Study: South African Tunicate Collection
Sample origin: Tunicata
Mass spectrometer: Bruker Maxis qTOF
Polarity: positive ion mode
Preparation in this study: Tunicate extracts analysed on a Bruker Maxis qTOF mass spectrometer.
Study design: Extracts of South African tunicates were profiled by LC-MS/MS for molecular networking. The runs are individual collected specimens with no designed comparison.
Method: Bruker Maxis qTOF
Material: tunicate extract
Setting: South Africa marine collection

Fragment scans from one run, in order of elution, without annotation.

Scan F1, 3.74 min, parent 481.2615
297.2610  4, 481.2602  100

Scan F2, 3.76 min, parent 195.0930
105.0353  5, 114.9485  5, 115.0523  4, 116.9812  5, 132.9572  7, 149.0970  3, 177.0567  5, 177.0877  4, 178.0677  6, 195.0928  100

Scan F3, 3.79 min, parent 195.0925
105.0721  5, 133.1079  4, 135.0800  4, 139.0370  5, 150.8531  6, 151.0649  6, 163.1099  4, 169.0614  4, 173.9843  5, 178.0674  7, 193.0803  9, 193.1357  4, 193.1589  12, 195.0931  100

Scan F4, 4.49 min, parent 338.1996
138.0702  22, 150.9778  22, 167.9388  21, 208.1210  18, 249.1116  19, 285.0487  23, 293.1711  100, 294.1817  33, 318.2297  21, 336.2536  15, 338.2011  98

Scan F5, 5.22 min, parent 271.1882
108.9812  6, 166.0421  6, 187.1357  6, 207.1008  6, 211.0735  6, 229.0864  4, 234.1636  6, 236.1325  5, 244.1290  8, 253.1235  4, 269.1527  5, 269.2051  9, 271.1889  100

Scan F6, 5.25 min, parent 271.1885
158.1561  4, 195.1840  3, 198.0476  5, 200.1185  4, 210.9205  5, 254.2143  4, 259.9344  4, 262.1425  4, 271.1882  100

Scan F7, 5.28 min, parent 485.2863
159.1171  9, 233.0778  7, 233.1208  7, 247.0939  11, 251.0434  8, 261.0713  5, 261.1110  100, 262.1127  12, 263.1502  9, 275.0895  9, 319.2331  12, 337.2475  10, 338.2574  11, 357.0825  8, 405.2916  8, 407.6854  8, 412.2851  13, 413.2973  13, 414.2790  8, 430.2953  10, 448.3093  8, 449.1757  10, 470.2889  12, 471.3032  7, 483.2091  8

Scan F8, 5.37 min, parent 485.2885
173.0801  10, 179.1000  6, 209.1421  9, 212.1817  9, 227.1474  10, 239.1259  9, 245.0791  16, 245.1181  10, 250.1827  8, 261.1096  100, 262.1127  22, 263.1171  7, 311.0931  11, 319.2365  7, 337.2509  15, 371.6967  8, 375.1045  10, 393.1041  8, 412.2854  23, 413.2585  7, 413.2907  13, 430.2921  10, 448.3065  15, 466.3186  15, 470.2910  15, 485.2822  11

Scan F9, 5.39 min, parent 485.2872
184.0363  10, 211.1432  7, 223.1397  10, 228.1485  7, 231.1041  10, 233.0808  8, 245.1458  7, 255.1787  12, 261.1107  100, 262.1111  22, 263.1183  19, 285.1145  9, 297.1139  10, 319.2510  9, 337.2635  8, 361.1717  10, 412.2801  13, 413.2776  9, 430.2919  13, 431.1456  7, 431.2994  9, 447.2281  7, 448.3085  22, 449.1921  7, 449.3045  21, 466.3176  28, 467.3140  7, 470.2890  14, 470.3424  10, 483.2160  9

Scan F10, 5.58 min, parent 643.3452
57.9195  7, 329.1749  7, 333.1689  100, 334.1689  20, 335.1800  18, 336.1724  9, 337.1047  13, 337.1500  7, 349.1630  5, 641.3762  7

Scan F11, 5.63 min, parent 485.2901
198.1197  12, 211.1469  14, 214.1652  13, 215.1796  14, 223.1478  10, 227.1457  25, 227.1808  11, 228.1485  13, 229.1581  12, 241.1961  12, 268.2185  12, 275.1237  11, 293.2263  13, 295.2397  12, 309.2539  13, 319.2458  49, 320.2459  11, 337.2543  74, 338.2546  20, 373.9094  9, 412.2821  100, 413.2794  42, 430.2959  92, 431.3004  26, 448.3051  78, 449.3112  20, 466.3160  92, 467.3220  54, 468.3217  17, 470.2882  47, 471.2810  15, 474.2622  23, 475.2654  10, 476.2828  11, 476.7950  14, 485.2895  65

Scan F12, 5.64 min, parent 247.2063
128.0467  7, 136.0878  8, 137.1055  6, 145.1022  7, 147.1145  6, 149.0971  11, 160.0944  9, 161.0974  5, 177.1264  10, 181.0461  7, 183.1166  5, 191.1379  9, 198.8970  5, 202.0980  6, 214.0891  8, 215.1376  14, 228.1112  6, 232.1831  6, 233.1481  7, 245.0792  11, 245.1394  9, 245.2104  8, 247.2058  100

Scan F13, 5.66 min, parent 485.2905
125.0221  11, 142.1544  10, 181.1258  9, 210.1103  12, 212.9875  9, 227.1409  15, 227.1796  23, 229.1606  11, 239.1841  19, 241.1566  11, 261.1071  20, 295.2129  10, 302.1776  11, 319.2410  13, 320.2436  22, 337.2550  49, 338.2581  11, 389.2381  11, 410.2469  9, 412.2836  92, 413.2804  32, 414.2907  12, 429.6863  10, 430.2948  60, 431.3012  19, 448.3102  22, 449.3083  16, 457.2513  13, 466.3156  100, 467.2631  12, 467.3199  45, 468.3212  16, 470.2851  31, 475.2588  16, 476.2819  12, 485.2895  93

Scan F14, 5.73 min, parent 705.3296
149.0600  7, 163.1127  7, 261.0801  27, 262.0821  8, 279.0905  54, 280.0924  11, 297.1000  37, 298.1091  5, 304.7551  4, 315.1049  4, 333.1626  4, 334.1727  4, 357.0937  11, 358.0871  6, 375.1013  29, 376.1094  5, 393.1107  20, 394.1225  4, 413.1485  5, 428.1455  5, 463.1369  4, 469.2127  4, 483.2047  100, 484.2078  37, 485.2030  13, 501.2129  4, 503.2533  5, 505.1412  14, 523.1577  7, 541.1636  18, 542.1699  4, 579.2120  5, 597.2292  30, 598.2354  7, 635.2725  7, 653.2872  22

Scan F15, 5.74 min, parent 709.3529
107.0517  26, 149.0598  38, 163.1124  36, 261.0791  37, 262.0808  13, 279.0894  43, 297.1006  34, 298.0978  19, 357.0914  46, 358.0978  14, 375.1020  84, 376.1051  16, 393.1116  91, 394.1153  19, 413.1549  26, 431.1618  28, 463.1303  27, 469.2166  12, 481.1358  15, 483.2082  77, 484.2043  44, 485.2083  20, 505.1402  42, 506.1489  30, 523.1559  22, 524.1574  22, 541.1631  57, 542.1672  20, 579.2172  12, 597.2266  59, 598.2336  21, 635.2749  15, 653.2912  100, 654.2941  35, 673.2882  11, 709.3519  52

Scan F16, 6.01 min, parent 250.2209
123.0789  18, 128.0603  15, 133.0624  14, 136.0887  33, 137.0672  15, 137.0983  23, 146.0771  19, 147.1162  12, 149.0964  14, 150.1052  14, 171.0821  10, 174.1025  15, 185.1631  17, 189.0889  13, 189.1263  24, 205.0264  14, 207.1289  15, 207.1824  12, 217.1935  12, 226.0726  15, 231.1404  16, 235.1701  17, 248.2082  22, 250.2238  100

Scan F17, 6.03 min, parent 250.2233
121.0667  26, 123.0781  21, 127.0898  21, 135.0829  39, 136.0904  39, 137.0967  24, 143.0819  14, 149.0930  54, 151.0720  14, 155.0194  19, 159.1521  20, 162.0967  29, 163.1132  31, 165.0905  15, 167.0909  14, 187.0730  30, 191.1396  16, 193.1909  14, 208.1509  20, 248.2046  27, 250.2234  100

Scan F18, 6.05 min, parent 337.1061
125.0577  3, 143.0355  3, 149.1117  3, 151.1159  2, 177.0115  4, 219.1381  3, 220.1122  2, 223.1328  2, 224.1250  3, 236.0786  2, 276.2255  3, 277.1845  3, 293.1744  2, 294.1822  4, 325.0490  3, 334.1668  3, 335.1841  37, 335.2882  4, 337.1047  100

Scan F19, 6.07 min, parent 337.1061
149.0631  2, 171.1489  2, 205.0902  2, 217.0580  2, 219.1000  3, 220.1055  3, 224.1301  2, 291.1971  2, 293.1747  5, 294.1701  2, 317.1734  7, 335.1345  3, 335.1836  100, 335.2936  9, 337.1056  69

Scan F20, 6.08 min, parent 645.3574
220.1061  3, 239.1299  3, 267.2027  3, 284.0825  2, 295.1906  4, 296.1842  2, 298.0985  3, 299.0401  2, 307.1523  3, 317.1725  4, 331.1501  3, 333.1684  100, 334.1701  23, 334.2350  4, 335.1829  85, 336.1852  16, 336.8735  2, 337.1054  42, 337.1854  2, 337.2421  2, 338.1104  8, 338.1894  2, 338.2537  2, 339.1002  5, 353.1518  3, 355.1442  2, 453.1745  2, 629.3244  2, 631.3494  4, 643.2415  3

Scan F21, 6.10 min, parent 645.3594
149.0635  3, 209.0874  3, 235.2080  2, 255.1281  2, 295.1938  5, 298.0886  2, 302.8108  3, 311.1860  4, 313.1989  2, 317.1741  4, 331.1852  5, 333.1684  100, 334.1702  23, 335.1823  65, 336.1879  25, 337.1044  76, 338.1071  14, 339.1136  3, 349.1624  2, 353.1568  5, 355.1657  4, 369.1537  2, 371.1711  2, 501.2858  3, 555.3385  2, 595.1935  3, 631.3575  4, 643.2559  6, 643.3392  3

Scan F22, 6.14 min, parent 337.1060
100.1172  2, 131.0527  2, 135.0847  2, 145.1000  2, 157.0916  3, 189.0587  3, 223.0061  2, 237.1481  2, 239.0529  2, 263.1130  2, 277.2066  2, 279.0877  3, 289.1580  3, 293.1672  6, 299.1411  2, 317.2815  2, 335.1821  13, 335.2925  8, 335.3831  2, 337.1062  100

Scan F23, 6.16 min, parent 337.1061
119.0836  2, 128.0400  2, 135.0822  2, 168.0858  2, 249.1493  1, 293.1731  3, 294.2071  2, 335.0870  2, 335.1490  1, 335.1829  9, 335.2915  10, 337.1057  100

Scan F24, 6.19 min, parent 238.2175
95.0771  7, 105.0329  5, 107.0886  4, 109.1003  5, 113.0969  6, 123.0430  4, 123.0785  4, 123.1000  4, 124.0757  7, 125.0821  5, 126.0906  7, 136.1111  5, 139.0932  11, 149.1310  6, 163.0737  7, 165.0556  12, 169.0618  4, 175.0798  6, 184.0747  6, 195.1419  5, 198.9826  4, 202.0869  6, 209.0614  4, 209.0941  5, 210.1838  4, 219.1732  4, 220.2085  9, 221.1250  7, 221.1895  5, 235.0633  4, 236.2048  18, 238.2170  100

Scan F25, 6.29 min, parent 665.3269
237.1171  10, 243.0253  9, 255.1347  7, 256.0762  5, 297.0918  12, 298.0992  6, 299.0863  41, 311.0836  6, 312.1862  7, 315.1005  5, 317.0915  5, 333.1680  33, 334.1757  8, 335.1779  6, 337.0973  5, 349.1416  6, 350.1503  6, 351.1389  5, 351.2504  5, 352.2190  7, 353.1529  5, 353.1834  12, 353.2417  12, 355.1482  100, 356.1536  13, 356.2485  8, 357.2048  8, 359.1208  6, 367.1457  8, 371.1652  6, 373.1561  10, 511.7100  8, 645.3113  25, 648.3389  6, 663.2441  14, 665.3243  24

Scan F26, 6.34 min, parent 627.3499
198.7901  7, 277.1532  7, 315.1198  12, 315.1559  14, 316.2842  5, 317.1403  4, 317.1728  9, 318.1732  6, 319.1830  7, 321.2094  4, 331.1408  5, 331.1882  4, 333.1681  100, 334.1730  24, 337.1022  42, 338.1059  19

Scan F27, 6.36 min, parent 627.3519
261.1075  4, 278.1016  5, 295.1918  4, 297.0927  4, 313.1343  6, 315.1573  14, 317.1725  15, 318.1745  5, 319.2025  8, 331.1634  5, 333.1660  100, 334.1681  18, 335.1755  7, 337.1046  37, 338.1096  8, 351.1804  8, 455.2334  5, 597.2615  4

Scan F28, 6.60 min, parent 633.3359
168.9555  3, 281.0965  3, 301.1051  3, 317.1592  6, 317.2136  3, 319.1805  3, 319.2257  3, 322.1346  5, 323.2545  2, 324.2607  2, 333.1628  4, 335.1512  3, 335.1869  12, 336.1914  2, 337.1049  100, 337.2383  3, 338.1087  26, 338.2496  5, 339.1534  15, 339.2487  4, 340.1596  4, 341.1652  3, 343.1406  3, 349.1741  4, 483.1984  3, 509.1349  3, 557.2747  5, 613.3347  4, 614.3282  4, 631.3398  2

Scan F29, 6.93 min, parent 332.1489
105.0329  7, 107.0869  3, 149.0603  100, 150.0638  6, 179.0039  3, 184.0784  3, 187.0303  2, 193.1393  2, 209.1386  3, 217.1261  2, 222.9939  3, 231.1662  3, 239.0948  3, 257.0948  3, 265.0767  3, 281.0767  3, 314.0749  3, 330.1676  4

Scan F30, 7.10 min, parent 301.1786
70.0724  4, 119.0859  4, 123.1148  5, 134.0431  4, 145.0992  4, 159.1145  5, 161.1052  3, 183.0705  4, 189.0629  4, 214.1069  3, 245.0572  6, 249.2566  4, 271.1246  3, 279.0875  3, 281.1952  3, 282.2746  3, 297.0949  3, 299.1622  19, 299.1932  8, 299.2278  3, 301.1773  100

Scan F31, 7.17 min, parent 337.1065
107.0855  2, 111.0420  2, 137.0851  2, 138.0965  2, 139.0674  2, 189.1228  2, 221.1209  2, 229.1205  2, 232.8716  2, 235.1381  2, 235.1706  1, 249.1538  2, 250.1502  2, 292.1363  2, 293.1738  2, 294.1648  2, 299.1588  3, 299.1995  2, 307.2298  2, 319.1936  2, 319.2837  2, 321.2947  4, 334.1726  3, 335.1436  2, 335.1828  2, 335.2920  3, 337.1047  100

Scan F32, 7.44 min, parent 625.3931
184.0729  14, 264.1057  4, 301.1487  11, 333.1709  7, 337.1042  14, 352.2101  7, 355.2263  6, 365.1352  20, 371.2382  5, 416.8032  8, 463.7410  7, 561.4557  7, 625.3899  100

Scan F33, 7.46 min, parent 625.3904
184.0705  13, 203.1412  6, 235.1733  7, 257.1873  6, 263.1233  5, 291.1892  7, 313.1058  5, 315.1655  6, 330.2011  4, 331.1246  5, 333.1722  11, 334.1702  15, 335.1849  5, 335.2326  4, 337.1091  16, 337.1760  6, 338.1112  6, 352.6617  7, 363.2767  6, 363.6933  6, 365.1326  11, 365.1910  8, 366.2396  4, 371.2188  8, 379.2086  6, 394.7155  6, 407.1877  11, 455.2001  4, 481.3442  6, 572.3619  4, 595.4328  4, 605.8818  6, 622.4225  9, 625.3936  100

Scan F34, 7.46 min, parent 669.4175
147.1186  5, 163.0737  7, 184.0749  6, 250.1996  8, 265.1806  8, 295.2258  6, 309.2018  7, 332.1295  8, 337.0988  5, 361.2488  5, 365.1367  18, 377.2363  6, 391.1400  8, 413.2617  12, 421.1589  8, 474.1530  6, 536.2462  7, 557.8611  7, 666.4421  14, 669.4182  100

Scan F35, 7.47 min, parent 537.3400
155.0681  8, 227.2360  8, 235.1683  15, 236.1781  7, 237.1027  5, 245.1211  5, 247.1283  8, 274.1648  8, 281.2478  17, 287.1457  8, 297.1487  5, 301.1611  6, 301.1859  8, 303.1924  8, 305.2050  6, 315.1577  12, 322.1586  8, 323.2445  5, 333.1698  7, 365.1463  6, 374.2174  8, 374.2949  6, 378.2060  9, 387.1618  10, 387.7231  6, 419.7316  8, 530.3152  7, 535.3611  11, 537.3396  100

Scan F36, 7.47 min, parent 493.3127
104.1063  6, 108.9605  4, 131.0870  4, 179.1083  6, 181.0939  4, 184.0771  23, 186.1712  4, 235.1705  45, 236.1745  17, 245.1158  3, 247.1419  4, 250.0895  4, 255.7128  5, 257.1529  100, 258.1539  20, 260.1348  3, 261.1747  5, 265.1499  4, 275.1625  37, 276.1691  5, 288.2260  5, 300.2023  3, 301.1470  3, 341.1495  4, 373.2384  4, 373.7345  4, 374.2597  4, 375.7415  3, 378.2200  3, 379.1220  3, 384.2597  4, 457.1816  4, 461.3144  3, 478.3287  6, 491.2735  5, 493.3140  38

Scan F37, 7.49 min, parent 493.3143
123.0531  5, 124.9968  7, 125.0844  5, 130.8571  5, 143.0261  5, 156.0800  4, 164.0110  4, 171.1107  6, 179.1087  13, 184.0740  48, 185.0783  7, 221.2221  4, 235.1680  77, 236.1739  17, 247.2012  5, 257.1530  75, 258.1560  23, 259.1587  4, 270.2091  4, 275.1613  19, 278.1803  5, 280.1475  8, 281.2341  3, 291.1850  7, 303.1259  5, 343.2059  4, 348.2090  5, 373.2310  4, 383.2817  4, 388.2018  4, 398.7480  5, 423.0914  5, 477.2860  5, 478.3246  6, 491.2786  7, 493.3136  100

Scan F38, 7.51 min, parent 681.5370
119.1444  5, 141.1036  5, 157.1062  4, 157.1366  3, 185.1270  4, 186.1254  4, 269.2103  4, 337.1046  47, 338.1113  8, 361.2454  4, 365.1382  100, 365.2061  3, 366.1394  11, 368.1499  3, 378.1208  5, 399.2247  8, 407.1872  3, 407.2357  5, 416.2022  8, 423.2029  3, 543.2783  5, 679.3051  3, 681.5361  46

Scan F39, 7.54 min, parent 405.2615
160.0389  6, 171.0663  5, 184.0731  8, 188.0779  6, 195.0960  5, 195.1793  10, 201.1208  5, 211.1649  19, 213.0687  6, 267.1952  5, 377.3008  6, 382.0674  6, 385.1478  4, 403.2790  4, 405.2612  100

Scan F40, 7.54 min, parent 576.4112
121.0662  5, 149.0605  8, 184.0773  7, 185.0749  7, 233.1961  10, 234.1924  6, 235.1770  9, 265.1690  5, 279.0895  7, 281.2452  9, 282.2550  13, 297.0684  5, 299.1631  100, 299.2534  7, 300.1674  29, 301.1417  38, 301.2176  10, 307.1566  5, 317.1713  9, 317.2056  11, 321.2390  5, 325.1941  6, 333.1718  15, 337.1046  20, 340.2643  7, 342.2303  5, 347.1516  11, 365.1379  7, 438.7701  8, 540.3038  6, 559.3795  18, 576.4109  31
